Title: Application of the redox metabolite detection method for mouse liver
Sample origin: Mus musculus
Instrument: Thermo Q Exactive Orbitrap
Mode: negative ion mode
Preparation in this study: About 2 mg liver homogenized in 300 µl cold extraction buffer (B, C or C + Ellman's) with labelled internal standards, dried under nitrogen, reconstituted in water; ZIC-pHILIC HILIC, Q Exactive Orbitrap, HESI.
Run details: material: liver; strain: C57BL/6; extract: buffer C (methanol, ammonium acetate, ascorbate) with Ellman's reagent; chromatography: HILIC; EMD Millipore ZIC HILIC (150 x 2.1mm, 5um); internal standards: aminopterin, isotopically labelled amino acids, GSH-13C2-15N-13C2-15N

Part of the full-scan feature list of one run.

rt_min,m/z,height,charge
3.94,232.974,1.4e7,-
3.94,308.981,1.4e7,-
3.94,242.982,1.2e7,-
3.94,351.979,1.0e7,-
3.94,352.971,7.0e6,-
3.94,198.990,6.8e6,-
3.94,230.981,6.2e6,-
3.94,216.979,5.2e6,-
3.94,204.979,4.9e6,-
3.94,171.015,4.2e6,-
3.94,245.982,3.9e6,-
3.94,394.987,3.5e6,-
3.94,226.009,2.3e6,-
3.94,198.002,2.2e6,-
3.94,202.987,2.1e6,-
3.94,200.013,1.6e6,-
3.94,188.984,1.5e6,-
3.94,321.985,1.3e6,-
3.94,189.979,1.3e6,-
3.94,154.963,1.0e6,-
3.94,235.977,8.7e5,-
3.94,155.976,8.3e5,-
3.94,253.218,6.2e5,-
3.94,87.995,6.2e5,-
3.96,231.990,1.9e7,-
3.96,261.980,1.6e7,1
3.96,261.519,1.1e6,-
3.97,257.982,2.2e9,1
3.97,138.986,2.9e8,1
3.97,169.992,8.7e7,-
3.97,273.976,4.2e7,-
3.97,303.975,3.4e7,1
3.97,230.990,2.7e7,-
3.97,227.005,1.4e7,1
3.97,203.995,6.1e6,-
3.97,215.995,4.4e6,-
3.97,212.984,1.9e6,-
3.97,259.970,1.9e6,-
3.97,124.987,1.8e6,-
3.97,234.969,1.5e6,-
3.97,229.016,1.5e6,-
3.97,206.990,1.3e6,-
3.97,170.992,1.2e6,-
3.97,262.989,1.2e6,-
3.99,306.985,1.6e8,1
3.99,276.988,4.0e6,-
3.99,228.979,2.3e6,-
3.99,261.511,9.7e5,-
3.99,394.916,7.8e5,-
3.99,154.985,7.9e6,-
3.99,172.023,7.5e6,-
3.99,277.975,4.2e6,-
3.99,168.984,2.4e6,-
3.99,394.931,1.9e6,-
3.99,197.481,1.9e6,-
3.99,398.956,1.8e6,-
3.99,229.998,1.7e6,-
3.99,184.023,1.5e6,-
3.99,108.004,1.1e6,-
3.99,176.984,1.0e6,-
4.01,276.982,3.9e6,-
4.01,152.989,1.6e8,-
4.01,197.987,8.8e7,-
4.01,350.975,6.3e7,-
4.01,122.991,3.9e7,-
4.01,231.982,2.0e7,1
4.01,260.987,1.8e7,1
4.01,257.967,1.6e7,-
4.01,138.020,1.5e7,-
4.01,140.982,1.3e7,-
4.01,199.010,1.2e7,-
4.01,257.970,1.2e7,-
4.01,205.987,9.2e6,-
4.01,124.994,6.6e6,-
4.01,257.963,6.0e6,-
4.01,244.973,5.2e6,-
4.01,199.983,4.4e6,-
4.01,135.986,3.9e6,-
4.01,162.002,3.7e6,-
4.01,258.008,3.1e6,-
4.01,225.997,3.0e6,-
4.01,106.996,2.9e6,-
4.01,201.002,2.6e6,-
4.01,139.985,2.5e6,-
4.01,205.974,2.2e6,-
4.01,174.002,2.1e6,-
4.01,111.994,2.1e6,-
4.04,394.965,1.1e9,1
4.04,153.997,9.7e7,1
4.04,260.981,2.5e7,-
4.04,200.018,1.7e7,-
4.04,397.964,1.3e7,-
4.04,793.941,5.6e6,-
4.04,217.987,5.1e6,-
4.04,171.988,4.9e6,-
4.04,151.981,3.1e6,-
4.04,201.992,2.6e6,-
4.04,177.979,2.6e6,-
4.04,185.969,2.4e6,-
4.04,123.986,2.2e6,-
